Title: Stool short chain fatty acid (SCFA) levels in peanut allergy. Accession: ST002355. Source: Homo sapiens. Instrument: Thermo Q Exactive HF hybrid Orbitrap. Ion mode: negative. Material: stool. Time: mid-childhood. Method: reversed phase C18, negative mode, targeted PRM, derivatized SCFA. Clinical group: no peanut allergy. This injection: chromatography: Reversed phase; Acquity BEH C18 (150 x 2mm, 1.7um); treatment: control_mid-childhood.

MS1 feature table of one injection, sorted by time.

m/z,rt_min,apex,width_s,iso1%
342.948,7.49,4.0e3,3,-
321.192,7.50,2.2e4,16,20
181.917,7.50,4.5e3,24,-
301.935,7.50,4.3e3,39,-
389.180,7.50,3.7e3,8,-
339.200,7.50,4.8e3,11,-
328.061,7.50,4.5e3,2,-
460.134,7.51,9.7e3,3,-
304.918,7.51,6.8e3,17,-
420.096,7.51,3.9e3,3,-
346.141,7.51,1.3e4,3,-
452.122,7.51,1.1e4,3,-
259.119,7.51,5.1e3,18,-
354.896,7.51,4.0e3,8,-
167.836,7.52,1.1e4,42,-
274.961,7.52,3.8e3,10,-
191.931,7.52,3.8e3,7,-
292.987,7.52,6.4e3,65,-
235.864,7.52,6.3e3,5,-
337.889,7.53,5.2e3,41,-
174.915,7.53,4.9e3,3,-
154.898,7.53,4.6e3,40,-
218.934,7.53,4.1e3,11,-
258.039,7.53,4.1e3,3,-
217.865,7.54,1.1e4,64,-
235.990,7.54,9.6e3,8,-
181.016,7.54,6.0e3,8,-
249.030,7.54,5.4e3,12,-
286.084,7.54,1.2e4,3,-
169.833,7.54,9.6e3,40,-
470.132,7.54,5.8e3,2,-
205.012,7.54,5.0e3,45,-
204.041,7.54,3.8e3,4,-
377.867,7.54,3.8e3,21,-
387.115,7.54,3.8e3,17,-
395.909,7.55,4.7e3,59,-
224.913,7.55,4.0e3,4,-
385.874,7.55,3.8e3,6,-
400.077,7.55,3.7e3,2,-
344.017,7.57,4.4e3,3,-
155.931,7.57,4.0e3,7,-
242.875,7.57,3.9e3,3,-
157.872,7.57,6.9e3,8,-
334.881,7.57,4.4e3,26,-
191.107,7.58,4.7e3,28,-
343.894,7.58,4.3e3,26,-
156.915,7.58,3.8e3,5,-
208.036,7.58,4.6e3,2,-
255.822,7.58,3.7e3,10,-
179.034,7.60,7.3e3,33,-
237.925,7.60,5.5e3,64,-
174.914,7.61,7.0e3,5,-
283.947,7.61,6.1e3,34,-
439.101,7.61,5.6e3,2,-
367.072,7.61,4.6e3,2,-
161.893,7.61,4.0e3,23,-
159.886,7.61,3.7e3,5,-
259.014,7.61,3.7e3,19,-
250.965,7.62,8.7e3,67,-
228.994,7.62,1.3e4,40,-
419.096,7.62,8.7e3,2,-
181.016,7.63,5.3e3,4,-
235.990,7.63,8.7e3,4,-
249.031,7.63,4.3e3,6,-
207.984,7.63,3.9e3,6,-
367.108,7.64,1.5e4,3,-
174.997,7.64,6.5e3,4,-
289.891,7.64,3.9e3,14,-
237.897,7.64,6.2e3,53,-
481.102,7.65,3.9e3,2,-
470.132,7.65,8.0e3,3,-
296.982,7.67,9.2e3,34,-
157.872,7.67,7.6e3,10,-
424.163,7.67,6.5e3,5,-
195.060,7.67,4.0e3,21,-
237.908,7.67,3.9e3,8,-
339.909,7.68,7.7e3,23,-
248.887,7.68,5.1e3,28,-
235.991,7.68,9.0e3,2,-
174.997,7.68,6.9e3,2,-
181.016,7.68,5.3e3,2,-
362.173,7.68,4.2e3,3,-
191.931,7.68,4.1e3,7,-
157.086,7.69,3.9e3,22,-
236.096,7.69,3.8e3,3,-
437.075,7.70,5.4e3,2,-
294.986,7.70,4.4e3,24,-
298.944,7.70,4.4e3,13,-
342.825,7.70,3.9e3,8,-
386.863,7.70,3.8e3,12,-
184.895,7.70,3.7e3,22,-
172.937,7.70,4.2e3,3,-
264.910,7.71,3.8e3,15,-
196.947,7.71,1.3e4,5,-
411.855,7.71,5.9e3,64,-
211.097,7.71,5.8e3,42,-
296.125,7.72,3.8e3,3,-
235.991,7.72,8.8e3,3,-
174.997,7.72,7.0e3,3,-
181.016,7.72,5.6e3,3,-
249.031,7.72,4.3e3,2,-
242.875,7.72,4.0e3,2,-
318.952,7.72,3.7e3,6,-
367.072,7.73,8.5e3,2,-
291.884,7.73,8.0e3,63,-
365.889,7.73,6.8e3,6,-
345.865,7.74,5.1e3,42,-
190.947,7.74,4.4e3,34,-
319.888,7.74,4.0e3,5,-
290.899,7.74,3.8e3,23,-
354.896,7.74,3.8e3,7,-
322.068,7.74,6.1e3,3,-
291.865,7.74,4.9e3,35,-
182.988,7.75,1.3e4,50,-
196.946,7.75,1.3e4,3,-
280.899,7.75,8.4e3,33,-
287.045,7.75,7.8e3,3,-
241.039,7.75,7.2e3,2,-
285.041,7.75,5.3e3,2,-
248.892,7.75,5.1e3,3,-
436.062,7.75,4.9e3,2,-
287.913,7.75,4.3e3,12,-
223.028,7.75,5.8e3,3,-
208.961,7.75,4.5e3,11,-
258.039,7.75,4.0e3,21,-
239.129,7.76,3.8e3,9,-
334.066,7.76,2.1e4,4,-
256.050,7.76,4.1e3,2,-
321.912,7.76,3.7e3,7,-
207.836,7.78,1.1e4,64,-
157.872,7.78,8.8e3,3,-
235.990,7.78,8.8e3,5,-
174.997,7.78,6.8e3,5,-
181.016,7.78,5.6e3,5,-
249.030,7.78,4.8e3,18,-
213.113,7.78,4.5e3,33,-
173.118,7.78,4.3e3,21,-
307.891,7.78,1.2e4,65,-
182.899,7.79,9.7e3,65,-
255.822,7.79,4.1e3,7,-
424.163,7.79,1.6e4,3,22
322.893,7.79,4.7e3,20,-
437.849,7.80,4.7e3,63,-
164.035,7.80,4.2e3,5,-
329.107,7.80,3.8e3,7,-
193.050,7.80,3.7e3,6,-
415.029,7.80,1.7e4,4,20
295.882,7.80,4.4e3,9,-
375.844,7.80,4.3e3,37,-
157.871,7.81,5.9e3,4,-
257.140,7.81,5.6e3,18,-
333.914,7.81,4.5e3,2,-
401.901,7.81,3.9e3,1,-
492.806,7.81,3.8e3,4,-
185.968,7.81,5.3e3,3,-
393.850,7.81,4.3e3,19,-
369.861,7.82,4.1e3,37,-
171.102,7.82,8.1e3,38,-
189.921,7.82,6.7e3,57,-
299.020,7.82,5.1e3,5,-
186.001,7.82,5.1e3,63,-
213.911,7.82,5.0e3,51,-
164.895,7.82,4.8e3,4,-
171.831,7.82,4.6e3,10,-
489.872,7.82,4.2e3,40,-
157.086,7.82,3.8e3,5,-
398.064,7.82,1.5e4,3,-
163.897,7.83,7.3e3,61,-
302.182,7.83,1.8e4,3,-
265.851,7.83,8.0e3,64,-
273.135,7.84,3.8e3,26,-
339.100,7.84,3.8e3,4,-
246.886,7.85,1.2e4,66,-
416.176,7.85,7.1e3,3,-
315.095,7.85,5.4e3,3,-
320.087,7.85,9.1e3,3,-
348.990,7.85,8.7e3,3,-
341.143,7.85,6.9e3,19,-
182.921,7.85,6.7e3,8,-
350.988,7.85,6.0e3,3,-
229.145,7.85,5.0e3,10,-
248.888,7.85,4.4e3,15,-
288.076,7.85,4.4e3,2,-
156.915,7.85,3.9e3,19,-
426.154,7.85,3.8e3,2,-
207.984,7.85,4.3e3,15,-
362.173,7.86,1.1e4,3,-
267.848,7.86,5.7e3,63,-
240.903,7.86,3.8e3,11,-
164.035,7.86,3.8e3,8,-
174.915,7.87,4.9e3,2,-
476.166,7.87,4.6e3,2,-
180.930,7.87,5.0e3,1,-
391.897,7.87,4.0e3,33,-
327.128,7.88,1.1e4,9,-
296.089,7.88,5.2e3,3,-
160.935,7.88,4.8e3,33,-
257.819,7.88,4.5e3,27,-
307.875,7.88,3.8e3,6,-
209.833,7.88,4.5e3,41,-
